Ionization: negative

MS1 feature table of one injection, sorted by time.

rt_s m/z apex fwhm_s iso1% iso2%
704 112.986 1.1e1 10 - -
704 144.925 3.2e1 12 - -
705 681.438 8.1e0 6 - -
705 125.882 5.1e0 6 - -
705 101.931 1.3e1 8 - -
705 190.921 8.1e0 3 - -
705 742.473 6.1e0 3 - -
706 197.863 6.1e0 5 - -
707 172.868 1.6e1 9 - -
708 145.936 1.9e1 4 - -
708 134.988 1.3e1 8 - -
708 187.853 1.1e1 4 - -
708 127.932 8.9e0 5 - -
709 199.853 2.0e1 7 - -
709 685.469 1.0e1 8 - -
709 118.934 1.4e1 6 - -
709 119.000 8.1e0 6 - -
709 110.951 4.3e0 3 - -
710 101.933 1.8e1 8 - -
710 287.779 5.1e0 7 - -
711 146.939 1.5e1 7 - -
711 200.867 1.4e1 6 - -
711 190.932 9.1e0 2 - -
712 100.934 5.5e1 129 - -
712 117.930 4.1e1 16 - -
712 144.925 3.7e1 12 - -
712 199.860 1.6e1 5 - -
712 297.156 2.1e1 10 - -
712 118.993 1.1e1 7 - -
712 129.938 8.1e0 8 - -
712 187.976 7.4e0 3 - -
713 118.929 2.0e1 3 - -
713 127.940 1.1e1 4 - -
713 136.894 8.1e0 5 - -
714 669.605 4.1e0 4 - -
714 134.899 1.1e1 3 - -
714 154.934 5.2e0 4 - -
715 145.931 2.1e1 5 - -
715 173.874 1.7e1 4 - -
715 127.935 1.0e1 4 - -
716 137.010 3.5e1 20 - -
716 143.991 9.1e0 5 - -
716 110.953 5.1e0 6 - -
716 217.875 5.1e0 4 - -
716 485.284 1.9e1 6 - -
716 311.174 1.6e1 2 - -
716 175.861 6.1e0 4 - -
717 572.712 6.1e0 3 - -
717 125.928 2.7e1 5 - -
718 741.457 1.8e1 5 - -
718 266.144 4.1e0 4 - -
719 178.982 1.2e1 3 - -
719 274.795 7.1e0 4 - -
719 216.862 1.1e1 3 - -
720 881.500 4.1e0 5 - -
720 206.975 2.3e1 5 - -
720 832.511 3.0e0 4 - -
721 485.272 2.0e1 4 - -
721 162.986 1.7e1 7 - -
721 378.784 5.1e0 6 - -
721 143.995 8.1e0 2 - -
721 197.861 6.1e0 6 - -
721 175.877 4.1e0 5 - -
722 685.478 2.1e1 19 - -
722 134.897 1.7e1 13 - -
723 200.863 1.1e1 4 - -
723 113.925 7.6e0 5 - -
724 103.925 1.4e1 4 - -
724 136.894 8.1e0 4 - -
724 866.457 4.1e0 4 - -
724 485.286 2.4e1 10 - -
725 117.931 3.4e1 14 - -
725 681.459 1.3e1 5 - -
725 816.516 8.1e0 3 - -
725 192.929 5.1e0 7 - -
725 145.931 1.5e1 8 - -
725 112.989 1.4e1 7 - -
726 831.505 1.0e1 4 - -
727 162.982 1.7e1 13 - -
727 190.935 1.1e1 4 - -
727 110.947 6.1e0 5 - -
728 173.874 1.5e1 4 - -
728 378.780 6.1e0 4 - -
728 118.997 7.1e0 6 - -
728 123.907 6.3e0 3 - -
729 206.975 2.3e1 10 - -
729 171.876 1.3e1 8 - -
729 134.989 1.2e1 5 - -
729 173.933 7.7e0 6 - -
730 486.281 7.1e0 3 - -
730 200.863 1.9e1 5 - -
731 183.017 1.4e1 5 - -
731 103.928 1.4e1 4 - -
732 114.937 2.5e1 23 - -
732 145.928 1.7e1 10 - -
732 113.927 8.1e0 6 - -
733 126.932 8.1e0 5 - -
733 815.500 1.0e1 5 - -
733 274.803 7.1e0 4 - -
734 109.943 3.0e0 5 - -
